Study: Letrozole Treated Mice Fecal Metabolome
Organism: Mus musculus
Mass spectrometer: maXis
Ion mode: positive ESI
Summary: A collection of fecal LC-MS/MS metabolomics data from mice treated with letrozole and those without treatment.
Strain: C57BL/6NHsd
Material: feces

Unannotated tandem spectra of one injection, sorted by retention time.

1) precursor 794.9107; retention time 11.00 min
101.092 / 205, 115.071 / 387, 116.074 / 114, 117.086 / 1000, 118.093 / 109
133.080 / 182, 157.118 / 363, 175.129 / 859, 176.132 / 135, 177.111 / 396
191.122 / 105, 205.141 / 108, 215.167 / 216, 226.952 / 138, 233.172 / 414
235.169 / 112, 253.158 / 148, 273.200 / 120, 281.185 / 187, 291.214 / 236
292.219 / 124, 317.215 / 109, 349.261 / 138, 353.212 / 138, 365.133 / 227
366.136 / 143, 407.296 / 126, 425.268 / 110, 447.288 / 173, 512.328 / 116
623.394 / 150, 737.501 / 141, 753.510 / 122, 783.506 / 124, 791.517 / 113
792.558 / 111

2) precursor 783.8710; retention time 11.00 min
99.076 / 114, 103.070 / 131, 117.088 / 602, 157.120 / 680, 175.130 / 1000
176.127 / 112, 195.118 / 156, 233.172 / 613, 239.146 / 211, 253.162 / 143
283.177 / 105, 291.214 / 212, 325.222 / 110, 341.210 / 111, 349.250 / 242
355.233 / 112, 363.197 / 114, 415.261 / 112, 419.255 / 133, 445.232 / 148
519.314 / 180, 535.353 / 112, 555.365 / 114, 562.895 / 123, 565.341 / 130
605.406 / 101, 609.380 / 153, 637.401 / 194, 651.435 / 143, 679.438 / 105
681.433 / 141, 767.513 / 116, 769.511 / 174, 781.537 / 315, 781.882 / 128
783.862 / 161

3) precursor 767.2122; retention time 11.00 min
87.038 / 161, 99.078 / 175, 115.071 / 463, 117.088 / 981, 157.118 / 1000
175.130 / 927, 177.111 / 161, 191.130 / 186, 195.118 / 167, 215.141 / 188
217.183 / 144, 226.950 / 171, 233.174 / 443, 235.158 / 146, 267.176 / 148
273.204 / 255, 291.209 / 189, 316.729 / 134, 330.195 / 139, 337.105 / 225
362.920 / 252, 372.252 / 169, 408.301 / 156, 430.923 / 134, 453.331 / 262
463.301 / 164, 503.318 / 174, 565.356 / 145, 609.380 / 213, 629.422 / 180
696.455 / 235, 709.459 / 156, 725.467 / 212, 739.492 / 137, 753.512 / 155
767.207 / 171

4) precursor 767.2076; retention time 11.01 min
87.040 / 227, 99.075 / 253, 115.071 / 431, 117.085 / 298, 133.079 / 163
147.096 / 192, 157.118 / 477, 159.136 / 181, 175.129 / 1000, 177.106 / 158
195.146 / 151, 215.126 / 117, 215.162 / 161, 226.944 / 310, 233.171 / 340
234.177 / 136, 284.206 / 144, 291.215 / 248, 349.248 / 135, 351.232 / 118
354.896 / 117, 361.216 / 120, 397.277 / 151, 405.241 / 123, 413.267 / 115
446.284 / 143, 463.293 / 188, 502.337 / 124, 505.318 / 227, 521.322 / 132
595.351 / 117, 629.078 / 187, 637.415 / 164, 710.479 / 117, 739.460 / 119
753.526 / 133

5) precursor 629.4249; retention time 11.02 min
117.086 / 496, 175.132 / 222, 186.121 / 354, 233.174 / 261, 273.162 / 101
291.212 / 188, 313.196 / 266, 365.134 / 112, 371.237 / 345, 380.244 / 285
380.751 / 175, 389.249 / 374, 390.256 / 102, 409.268 / 219, 409.770 / 144
429.275 / 138, 438.279 / 183, 445.276 / 142, 447.291 / 700, 448.293 / 175
467.301 / 195, 487.326 / 108, 496.325 / 179, 496.834 / 134, 503.310 / 121
505.331 / 421, 506.329 / 208, 545.858 / 106, 563.375 / 335, 564.382 / 141
583.893 / 122, 621.414 / 335, 622.413 / 112, 626.478 / 192, 627.491 / 1000
629.423 / 648

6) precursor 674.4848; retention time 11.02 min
99.077 / 54, 117.085 / 111, 157.123 / 66, 173.109 / 57, 175.130 / 231
176.143 / 52, 186.118 / 48, 197.110 / 59, 205.138 / 58, 215.140 / 46
226.945 / 81, 231.151 / 50, 233.169 / 192, 234.176 / 96, 263.184 / 130
283.169 / 54, 291.215 / 100, 337.100 / 574, 361.211 / 60, 365.132 / 1000
415.254 / 53, 419.259 / 91, 424.770 / 52, 445.282 / 52, 447.298 / 62
482.316 / 63, 483.319 / 62, 505.334 / 105, 540.357 / 51, 563.376 / 68
569.376 / 60, 607.411 / 70, 651.426 / 102, 660.459 / 45, 671.518 / 66
674.493 / 92

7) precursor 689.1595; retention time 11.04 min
99.079 / 170, 115.071 / 241, 117.087 / 963, 157.119 / 592, 172.109 / 196
173.115 / 159, 175.130 / 991, 186.117 / 240, 191.122 / 255, 206.135 / 281
215.143 / 197, 215.157 / 210, 233.172 / 1000, 234.175 / 164, 249.169 / 178
291.219 / 341, 292.215 / 178, 302.204 / 220, 347.201 / 163, 349.250 / 191
389.247 / 306, 405.240 / 277, 417.262 / 163, 419.258 / 194, 447.288 / 407
463.285 / 643, 477.299 / 202, 505.336 / 525, 521.323 / 277, 563.374 / 404
579.369 / 350, 607.401 / 220, 621.419 / 344, 637.405 / 209, 651.425 / 183
679.457 / 356

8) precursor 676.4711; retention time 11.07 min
115.072 / 12, 117.087 / 13, 157.118 / 14, 175.129 / 21, 186.119 / 14
226.947 / 20, 233.174 / 26, 337.102 / 415, 338.104 / 53, 349.255 / 12
365.133 / 1000, 366.136 / 122, 389.244 / 14, 395.252 / 10, 419.256 / 13
447.289 / 16, 487.322 / 11, 505.325 / 16, 621.416 / 19

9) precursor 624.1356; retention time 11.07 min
99.076 / 147, 108.081 / 201, 115.070 / 156, 117.086 / 1000, 118.092 / 141
157.118 / 519, 175.129 / 809, 186.121 / 575, 195.147 / 145, 215.162 / 166
233.170 / 704, 244.162 / 212, 273.178 / 245, 291.215 / 273, 302.205 / 245
313.196 / 159, 331.205 / 198, 349.253 / 150, 371.241 / 169, 380.241 / 316
380.747 / 149, 389.250 / 675, 409.268 / 204, 438.291 / 187, 438.785 / 342
447.289 / 961, 448.294 / 165, 503.314 / 151, 505.331 / 665, 561.358 / 173
563.370 / 600, 564.380 / 278, 587.503 / 197, 619.394 / 203, 621.413 / 805
622.417 / 358

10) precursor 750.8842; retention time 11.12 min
101.055 / 136, 115.072 / 368, 117.090 / 318, 118.088 / 104, 151.089 / 111
157.117 / 288, 159.135 / 154, 175.130 / 1000, 186.128 / 115, 191.119 / 110
197.110 / 113, 205.140 / 109, 215.160 / 163, 232.128 / 114, 233.171 / 764
245.149 / 125, 253.160 / 130, 291.213 / 122, 293.206 / 145, 309.233 / 111
349.257 / 186, 449.274 / 123, 488.318 / 134, 504.325 / 105, 505.338 / 147
507.313 / 167, 535.335 / 125, 545.373 / 120, 555.858 / 104, 579.384 / 105
651.432 / 225, 665.445 / 106, 680.484 / 137, 682.455 / 136, 709.471 / 113
747.569 / 104

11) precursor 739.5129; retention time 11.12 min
99.076 / 183, 108.081 / 188, 115.071 / 140, 117.086 / 237, 133.081 / 165
143.096 / 99, 147.096 / 120, 157.116 / 182, 175.130 / 1000, 226.943 / 121
233.176 / 184, 234.172 / 130, 337.099 / 153, 350.262 / 141, 353.224 / 115
361.220 / 100, 365.131 / 101, 405.244 / 205, 407.303 / 120, 419.256 / 119
424.275 / 148, 435.248 / 106, 442.250 / 122, 447.290 / 125, 463.286 / 203
493.294 / 109, 499.347 / 121, 503.324 / 161, 505.336 / 211, 521.336 / 110
535.342 / 112, 561.350 / 141, 602.930 / 105, 609.388 / 166, 679.460 / 151
704.519 / 105

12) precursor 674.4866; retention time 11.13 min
99.076 / 472, 117.085 / 646, 157.119 / 479, 175.130 / 970, 186.118 / 217
215.141 / 196, 226.948 / 196, 233.171 / 876, 234.175 / 171, 273.185 / 211
291.214 / 469, 331.216 / 169, 337.102 / 523, 343.207 / 188, 361.217 / 262
365.135 / 1000, 371.234 / 183, 389.252 / 336, 395.254 / 155, 409.262 / 171
419.261 / 504, 424.266 / 167, 433.279 / 202, 445.273 / 194, 447.291 / 462
453.296 / 234, 477.310 / 248, 505.332 / 302, 506.335 / 232, 535.346 / 217
563.374 / 374, 593.387 / 246, 621.424 / 271, 651.427 / 286, 652.437 / 163
671.516 / 226

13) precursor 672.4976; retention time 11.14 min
101.090 / 147, 115.070 / 138, 117.088 / 452, 118.093 / 167, 157.118 / 399
159.133 / 208, 175.131 / 891, 205.139 / 198, 215.141 / 154, 226.945 / 189
231.156 / 177, 233.171 / 1000, 234.176 / 246, 263.180 / 143, 291.216 / 580
302.205 / 184, 349.253 / 219, 361.213 / 221, 371.233 / 142, 389.254 / 265
409.257 / 227, 411.286 / 146, 419.257 / 248, 424.268 / 210, 447.286 / 263
477.303 / 457, 505.327 / 465, 506.336 / 155, 535.350 / 462, 563.373 / 286
593.382 / 203, 621.417 / 417, 651.423 / 240, 665.448 / 259, 669.501 / 163
670.508 / 151

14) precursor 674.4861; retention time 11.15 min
99.076 / 159, 115.072 / 310, 117.086 / 736, 133.081 / 150, 157.119 / 439
158.122 / 135, 166.126 / 145, 172.105 / 142, 175.130 / 1000, 176.134 / 137
186.122 / 392, 215.143 / 162, 233.171 / 900, 263.184 / 240, 273.183 / 129
291.213 / 235, 337.103 / 356, 361.217 / 221, 365.135 / 855, 389.252 / 256
395.247 / 233, 409.264 / 133, 419.258 / 335, 424.270 / 174, 438.288 / 144
447.292 / 333, 448.294 / 138, 453.290 / 206, 477.304 / 334, 505.338 / 333
535.342 / 368, 563.374 / 276, 593.387 / 209, 607.408 / 141, 621.416 / 244
651.425 / 244

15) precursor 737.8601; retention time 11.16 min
87.040 / 160, 99.075 / 151, 115.069 / 124, 117.086 / 784, 137.102 / 163
157.120 / 348, 159.132 / 130, 175.129 / 1000, 177.109 / 124, 206.138 / 113
226.950 / 373, 231.156 / 129, 233.172 / 738, 291.215 / 199, 292.217 / 186
331.245 / 139, 337.105 / 213, 349.260 / 195, 352.212 / 124, 365.139 / 124
387.242 / 114, 388.239 / 169, 389.257 / 113, 419.256 / 246, 437.311 / 118
446.280 / 139, 453.303 / 116, 463.293 / 123, 511.379 / 123, 579.366 / 152
606.391 / 117, 621.418 / 146, 623.388 / 134, 695.438 / 132, 697.483 / 127
709.484 / 114

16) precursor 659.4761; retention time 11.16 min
99.075 / 383, 117.088 / 871, 133.082 / 131, 157.121 / 428, 166.124 / 130
175.129 / 1000, 186.118 / 247, 215.161 / 182, 226.949 / 198, 233.177 / 300
238.143 / 152, 273.189 / 179, 291.216 / 398, 302.193 / 125, 309.231 / 175
331.215 / 226, 371.233 / 250, 389.249 / 303, 390.789 / 137, 400.762 / 137
431.799 / 134, 433.268 / 163, 447.307 / 296, 467.303 / 214, 487.336 / 138
489.318 / 174, 493.298 / 130, 505.331 / 252, 518.335 / 130, 525.347 / 195
563.377 / 315, 607.390 / 131, 619.395 / 136, 621.410 / 127, 655.409 / 137
657.529 / 152

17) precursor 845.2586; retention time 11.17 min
99.076 / 199, 115.071 / 222, 117.086 / 441, 133.082 / 180, 157.120 / 466
158.124 / 129, 175.130 / 1000, 175.173 / 107, 179.116 / 105, 233.170 / 234
238.137 / 112, 251.149 / 105, 272.174 / 125, 291.216 / 186, 303.205 / 111
325.213 / 132, 349.308 / 132, 424.261 / 112, 464.280 / 115, 487.851 / 106
493.267 / 106, 532.335 / 105, 541.423 / 118, 541.851 / 125, 542.391 / 107
567.878 / 113, 568.932 / 112, 577.398 / 114, 590.417 / 194, 670.768 / 118
707.505 / 136, 734.507 / 113, 813.529 / 133, 822.589 / 105, 838.599 / 110
843.726 / 165

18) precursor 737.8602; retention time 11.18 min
99.075 / 255, 115.071 / 116, 117.087 / 1000, 133.083 / 230, 157.120 / 305
175.131 / 838, 186.119 / 115, 191.127 / 105, 215.141 / 117, 226.947 / 229
233.170 / 726, 234.175 / 110, 239.150 / 174, 263.187 / 110, 291.214 / 221
331.247 / 119, 337.098 / 115, 349.259 / 331, 363.754 / 106, 365.136 / 130
371.241 / 123, 381.738 / 106, 412.275 / 121, 419.265 / 130, 447.287 / 150
489.318 / 147, 493.297 / 106, 506.349 / 109, 507.319 / 174, 535.341 / 159
575.421 / 104, 637.421 / 243, 651.430 / 160, 679.458 / 120, 734.523 / 108
736.169 / 221

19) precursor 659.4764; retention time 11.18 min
115.072 / 447, 117.088 / 593, 166.125 / 198, 175.131 / 884, 177.113 / 164
186.118 / 239, 233.172 / 1000, 244.149 / 131, 247.146 / 141, 291.212 / 303
309.228 / 151, 327.201 / 169, 349.255 / 171, 365.131 / 215, 375.230 / 381
381.213 / 127, 389.243 / 329, 422.302 / 142, 432.295 / 139, 433.269 / 576
447.287 / 224, 449.303 / 174, 489.324 / 200, 491.309 / 163, 492.320 / 130
505.326 / 261, 547.351 / 132, 563.380 / 216, 564.376 / 150, 576.398 / 157
603.404 / 139, 607.398 / 191, 621.416 / 300, 622.412 / 263, 656.508 / 169
657.489 / 139

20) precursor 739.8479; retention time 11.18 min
97.061 / 253, 99.075 / 243, 103.074 / 160, 108.079 / 253, 117.086 / 827
133.081 / 209, 157.121 / 561, 159.138 / 297, 165.098 / 207, 175.130 / 1000
195.119 / 163, 233.173 / 587, 234.181 / 211, 259.167 / 190, 274.174 / 263
291.213 / 244, 307.204 / 156, 313.197 / 167, 331.205 / 214, 337.102 / 202
380.246 / 166, 419.263 / 157, 477.299 / 279, 505.329 / 169, 507.314 / 183
549.362 / 159, 565.342 / 246, 577.375 / 179, 579.362 / 307, 593.383 / 209
620.417 / 160, 629.439 / 159, 637.405 / 161, 725.468 / 164, 736.829 / 163
737.525 / 176

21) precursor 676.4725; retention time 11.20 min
99.078 / 18, 115.070 / 29, 117.086 / 33, 157.118 / 29, 175.129 / 46
186.120 / 26, 215.144 / 15, 226.950 / 19, 230.147 / 16, 233.171 / 52
273.180 / 14, 291.213 / 30, 313.196 / 11, 337.103 / 408, 338.107 / 42
365.133 / 1000, 366.138 / 104, 389.246 / 30, 395.249 / 20, 419.257 / 26
424.275 / 15, 447.291 / 33, 448.292 / 14, 453.289 / 19, 477.304 / 32
482.309 / 12, 491.323 / 15, 505.333 / 32, 535.345 / 21, 563.374 / 27
593.380 / 25, 621.416 / 21, 651.429 / 19, 652.435 / 12, 673.531 / 12

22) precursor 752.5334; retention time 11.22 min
87.040 / 227, 99.076 / 498, 101.091 / 162, 115.071 / 567, 117.087 / 1000
133.083 / 117, 137.102 / 159, 157.117 / 720, 175.128 / 797, 176.135 / 110
177.112 / 192, 186.119 / 140, 195.143 / 142, 202.114 / 108, 205.139 / 170
215.156 / 102, 233.172 / 660, 244.163 / 119, 273.183 / 121, 291.218 / 233
389.245 / 139, 407.299 / 181, 421.237 / 155, 447.290 / 215, 482.308 / 120
505.327 / 183, 579.381 / 104, 617.449 / 137, 618.451 / 155, 621.412 / 104
637.416 / 102, 653.410 / 154, 667.422 / 107, 680.457 / 112, 723.479 / 116
750.540 / 112

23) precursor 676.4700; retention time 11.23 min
115.071 / 19, 117.086 / 29, 157.118 / 25, 172.106 / 22, 175.129 / 62
186.119 / 28, 197.111 / 14, 201.126 / 12, 215.143 / 20, 226.949 / 14
233.174 / 28, 244.163 / 21, 273.187 / 16, 288.189 / 15, 291.212 / 32
337.101 / 446, 338.105 / 42, 361.218 / 17, 365.134 / 1000, 366.135 / 124
389.251 / 27, 419.258 / 24, 424.272 / 16, 429.278 / 19, 447.287 / 39
453.284 / 15, 477.305 / 20, 491.320 / 29, 505.326 / 24, 535.344 / 40
563.372 / 32, 593.382 / 14, 607.393 / 14, 621.416 / 20, 651.423 / 32
652.430 / 14

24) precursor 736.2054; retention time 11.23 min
101.090 / 184, 115.071 / 277, 117.086 / 926, 133.083 / 228, 137.101 / 197
157.119 / 1000, 175.128 / 880, 176.132 / 228, 195.142 / 125, 215.155 / 169
216.917 / 208, 226.947 / 238, 233.169 / 628, 234.175 / 175, 273.180 / 135
291.213 / 371, 292.218 / 130, 319.167 / 175, 359.207 / 154, 405.244 / 193
419.266 / 160, 430.908 / 143, 433.279 / 126, 447.294 / 238, 505.331 / 200
519.334 / 151, 535.334 / 213, 563.375 / 167, 577.349 / 172, 593.383 / 127
667.409 / 146, 677.474 / 153, 679.454 / 174, 681.448 / 139, 720.499 / 135
725.464 / 211

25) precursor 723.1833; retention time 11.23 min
99.076 / 597, 108.080 / 135, 115.070 / 183, 117.086 / 1000, 133.080 / 393
157.117 / 172, 159.134 / 394, 175.129 / 622, 177.107 / 145, 223.140 / 207
226.946 / 156, 233.171 / 327, 263.179 / 193, 291.216 / 158, 293.187 / 206
303.171 / 162, 337.098 / 168, 349.254 / 136, 361.217 / 140, 375.235 / 208
389.249 / 341, 409.276 / 149, 419.256 / 261, 446.789 / 161, 453.789 / 158
455.319 / 166, 460.795 / 146, 475.312 / 166, 491.316 / 239, 504.324 / 148
507.324 / 189, 621.377 / 150, 651.419 / 139, 681.451 / 156, 709.462 / 214
721.456 / 213

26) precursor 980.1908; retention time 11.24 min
117.087 / 233, 118.091 / 174, 166.120 / 102, 175.129 / 388, 177.134 / 109
192.158 / 125, 208.132 / 120, 215.147 / 127, 226.155 / 136, 226.951 / 102
233.171 / 304, 244.170 / 168, 251.184 / 110, 299.730 / 147, 320.228 / 103
335.174 / 95, 337.099 / 98, 380.250 / 95, 386.783 / 99, 389.269 / 204
425.310 / 117, 430.919 / 138, 476.360 / 127, 488.323 / 99, 502.868 / 95
505.320 / 158, 556.376 / 163, 665.451 / 117, 692.674 / 106, 755.539 / 96
791.575 / 98, 839.579 / 114, 892.658 / 128, 977.739 / 155, 978.226 / 529
980.197 / 1000

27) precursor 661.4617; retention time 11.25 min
99.076 / 255, 108.081 / 209, 115.072 / 188, 117.086 / 920, 157.118 / 483
175.131 / 939, 186.123 / 219, 195.146 / 184, 197.107 / 221, 206.136 / 213
233.172 / 1000, 237.160 / 287, 273.185 / 297, 295.198 / 218, 302.208 / 248
313.192 / 203, 331.207 / 360, 337.110 / 242, 375.234 / 474, 389.250 / 544
402.752 / 330, 429.283 / 288, 431.275 / 293, 433.273 / 223, 447.288 / 558
467.813 / 198, 491.314 / 387, 496.331 / 208, 505.330 / 290, 549.358 / 384
550.359 / 257, 563.369 / 257, 607.406 / 323, 608.395 / 255, 621.415 / 379
622.422 / 264

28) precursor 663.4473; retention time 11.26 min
115.072 / 242, 117.087 / 307, 157.119 / 478, 175.128 / 469, 176.134 / 192
186.120 / 194, 208.132 / 119, 223.803 / 126, 226.949 / 137, 233.175 / 409
255.153 / 136, 291.216 / 131, 313.197 / 234, 317.205 / 136, 337.107 / 129
342.214 / 126, 351.221 / 145, 375.235 / 291, 380.246 / 159, 389.245 / 262
402.259 / 283, 409.260 / 340, 433.276 / 388, 438.290 / 115, 447.287 / 318
460.294 / 131, 489.829 / 162, 503.318 / 182, 507.315 / 122, 509.305 / 119
549.364 / 331, 563.370 / 125, 564.384 / 136, 607.407 / 154, 621.412 / 118
663.450 / 1000

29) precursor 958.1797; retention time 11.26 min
99.076 / 146, 99.119 / 102, 100.077 / 142, 101.090 / 187, 157.119 / 115
175.124 / 458, 206.138 / 127, 215.141 / 320, 233.172 / 270, 242.190 / 98
273.179 / 154, 291.215 / 141, 293.700 / 90, 331.238 / 121, 331.298 / 98
349.278 / 150, 386.804 / 104, 422.879 / 95, 465.345 / 96, 500.394 / 93
513.392 / 122, 514.397 / 97, 557.416 / 146, 558.414 / 169, 563.369 / 101
621.426 / 276, 677.459 / 92, 679.462 / 107, 739.527 / 154, 790.575 / 105
950.659 / 93, 955.642 / 162, 955.715 / 239, 956.214 / 308, 956.286 / 96
958.182 / 1000

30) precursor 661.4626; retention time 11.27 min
87.038 / 177, 117.088 / 1000, 137.102 / 180, 157.118 / 682, 159.133 / 170
175.129 / 914, 179.116 / 340, 186.125 / 312, 215.150 / 259, 219.154 / 174
233.172 / 939, 234.176 / 235, 272.178 / 227, 273.181 / 212, 277.200 / 214
291.216 / 418, 309.223 / 302, 313.197 / 170, 342.221 / 258, 375.239 / 193
389.254 / 439, 402.258 / 321, 431.277 / 344, 433.279 / 379, 434.280 / 213
438.299 / 196, 447.289 / 742, 460.302 / 208, 491.318 / 420, 505.332 / 385
547.353 / 191, 549.365 / 364, 563.378 / 586, 607.402 / 403, 621.416 / 605
622.415 / 266

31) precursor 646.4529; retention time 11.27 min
99.075 / 75, 115.072 / 86, 117.087 / 274, 133.081 / 70, 157.120 / 70
158.963 / 68, 175.130 / 293, 197.112 / 67, 215.146 / 76, 233.172 / 167
234.172 / 76, 244.159 / 63, 273.186 / 123, 291.218 / 75, 331.206 / 88
337.102 / 1000, 380.245 / 78, 387.231 / 118, 389.252 / 143, 438.293 / 135
445.274 / 61, 447.290 / 164, 448.294 / 74, 466.302 / 74, 467.306 / 60
496.324 / 63, 505.338 / 173, 545.357 / 73, 561.355 / 57, 563.373 / 248
564.368 / 70, 619.397 / 61, 621.420 / 169, 622.424 / 71, 623.429 / 80
643.477 / 93

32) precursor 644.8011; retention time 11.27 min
115.070 / 293, 117.087 / 642, 118.091 / 182, 175.131 / 795, 186.121 / 303
216.923 / 184, 233.174 / 1000, 244.162 / 207, 273.186 / 217, 291.215 / 337
302.205 / 210, 302.714 / 242, 313.189 / 301, 337.102 / 360, 338.104 / 211
371.234 / 280, 389.253 / 469, 407.293 / 212, 409.266 / 204, 409.768 / 238
429.283 / 315, 438.297 / 258, 447.296 / 585, 449.299 / 227, 467.299 / 222
496.319 / 205, 500.376 / 286, 505.334 / 547, 506.336 / 382, 516.346 / 178
563.326 / 190, 563.375 / 545, 621.420 / 639, 641.920 / 334, 642.187 / 256
642.442 / 292

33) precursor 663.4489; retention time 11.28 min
115.070 / 209, 117.087 / 219, 157.120 / 303, 159.134 / 161, 175.130 / 473
186.122 / 177, 215.146 / 183, 215.167 / 189, 226.953 / 136, 233.174 / 347
291.215 / 199, 317.197 / 238, 337.102 / 166, 342.717 / 131, 373.233 / 123
389.255 / 319, 402.260 / 150, 429.282 / 142, 431.287 / 159, 431.779 / 139
433.277 / 325, 438.286 / 150, 447.295 / 467, 460.295 / 180, 467.308 / 217
489.324 / 185, 491.319 / 168, 492.316 / 204, 496.326 / 148, 505.330 / 226
547.355 / 136, 563.373 / 282, 576.382 / 165, 607.405 / 266, 621.419 / 380
663.449 / 1000

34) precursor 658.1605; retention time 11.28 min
99.074 / 167, 101.092 / 183, 115.070 / 208, 117.086 / 962, 157.119 / 637
175.130 / 1000, 176.129 / 212, 179.112 / 283, 208.132 / 202, 233.171 / 822
234.182 / 177, 235.153 / 187, 244.164 / 308, 273.185 / 312, 291.215 / 617
313.205 / 191, 339.111 / 198, 375.234 / 179, 389.251 / 434, 413.302 / 274
431.283 / 167, 433.283 / 374, 445.280 / 192, 447.289 / 513, 448.288 / 157
489.318 / 226, 491.318 / 242, 505.335 / 386, 549.370 / 223, 554.373 / 153
563.379 / 358, 603.409 / 179, 605.392 / 185, 607.398 / 234, 620.394 / 174
621.422 / 381

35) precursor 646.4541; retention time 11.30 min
115.071 / 72, 117.087 / 199, 118.087 / 74, 157.120 / 166, 166.121 / 112
175.128 / 292, 186.120 / 146, 197.119 / 91, 215.161 / 61, 233.173 / 215
244.159 / 108, 255.152 / 84, 262.197 / 73, 291.215 / 254, 302.214 / 69
322.202 / 80, 337.104 / 1000, 338.107 / 62, 351.215 / 70, 389.250 / 297
409.264 / 113, 438.791 / 67, 447.299 / 232, 496.331 / 129, 505.338 / 179
506.334 / 132, 561.358 / 68, 562.371 / 82, 563.371 / 308, 564.366 / 128
576.507 / 78, 619.407 / 79, 621.414 / 216, 622.421 / 94, 643.483 / 136

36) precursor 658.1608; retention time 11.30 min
115.071 / 349, 117.086 / 765, 157.119 / 430, 159.135 / 190, 161.112 / 161
175.129 / 1000, 179.114 / 154, 186.120 / 422, 197.112 / 172, 208.132 / 147
215.154 / 290, 233.173 / 753, 234.172 / 177, 291.211 / 430, 331.211 / 165
331.246 / 229, 373.235 / 177, 375.231 / 246, 380.243 / 226, 389.246 / 322
409.266 / 156, 433.273 / 350, 438.292 / 162, 447.289 / 315, 460.294 / 205
489.320 / 178, 491.323 / 315, 496.327 / 145, 503.321 / 225, 505.331 / 639
525.348 / 179, 549.360 / 198, 563.382 / 247, 607.401 / 294, 608.402 / 152
621.412 / 469

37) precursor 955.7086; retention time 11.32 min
115.070 / 206, 117.088 / 456, 155.106 / 117, 157.121 / 249, 159.135 / 160
175.130 / 385, 215.139 / 139, 233.171 / 1000, 234.175 / 237, 244.163 / 123
270.202 / 123, 270.710 / 124, 272.174 / 128, 273.186 / 280, 309.224 / 136
349.259 / 272, 360.254 / 166, 367.263 / 129, 377.755 / 115, 389.252 / 150
407.296 / 241, 407.812 / 130, 444.830 / 167, 447.289 / 195, 505.364 / 149
513.395 / 183, 563.360 / 248, 614.438 / 110, 621.407 / 290, 795.558 / 124
848.626 / 110, 853.584 / 128, 911.612 / 131, 949.650 / 139, 953.706 / 113
955.705 / 521

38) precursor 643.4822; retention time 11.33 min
115.072 / 176, 117.087 / 549, 157.121 / 336, 175.129 / 861, 176.132 / 218
186.120 / 235, 195.148 / 138, 215.156 / 152, 233.172 / 1000, 234.172 / 142
244.159 / 127, 251.178 / 149, 291.211 / 681, 331.203 / 221, 337.101 / 196
349.258 / 141, 380.242 / 144, 389.254 / 469, 409.265 / 191, 438.290 / 178
446.282 / 153, 447.288 / 724, 448.295 / 161, 467.811 / 208, 495.326 / 130
496.324 / 118, 503.311 / 168, 505.330 / 494, 506.350 / 266, 523.381 / 178
561.364 / 123, 563.369 / 371, 564.378 / 117, 621.415 / 454, 622.419 / 198
641.917 / 218

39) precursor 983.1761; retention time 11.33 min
115.072 / 102, 117.087 / 86, 157.120 / 197, 175.129 / 217, 208.131 / 63
215.161 / 102, 233.178 / 175, 244.161 / 116, 273.183 / 186, 302.706 / 110
309.225 / 68, 323.231 / 73, 331.237 / 65, 362.931 / 77, 399.296 / 72
447.275 / 89, 467.825 / 62, 491.312 / 84, 496.878 / 68, 498.351 / 69
498.867 / 68, 505.347 / 120, 513.391 / 163, 552.368 / 96, 645.513 / 66
681.469 / 77, 781.546 / 68, 793.528 / 72, 845.274 / 66, 973.185 / 62
979.684 / 155, 980.200 / 618, 980.697 / 1000, 981.189 / 288, 981.230 / 181
983.184 / 688

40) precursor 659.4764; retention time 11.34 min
99.078 / 242, 108.079 / 268, 115.071 / 687, 117.088 / 936, 157.118 / 599
175.131 / 1000, 179.111 / 304, 186.122 / 571, 208.134 / 230, 215.144 / 255
219.161 / 341, 233.172 / 795, 237.158 / 319, 244.165 / 175, 291.215 / 415
302.202 / 222, 313.198 / 318, 331.209 / 367, 373.237 / 292, 375.233 / 398
380.248 / 291, 389.249 / 569, 390.254 / 211, 433.276 / 854, 438.288 / 360
447.288 / 541, 467.809 / 180, 487.324 / 230, 491.324 / 374, 503.317 / 248
505.337 / 901, 506.331 / 185, 549.361 / 530, 563.375 / 345, 607.401 / 267
621.419 / 351
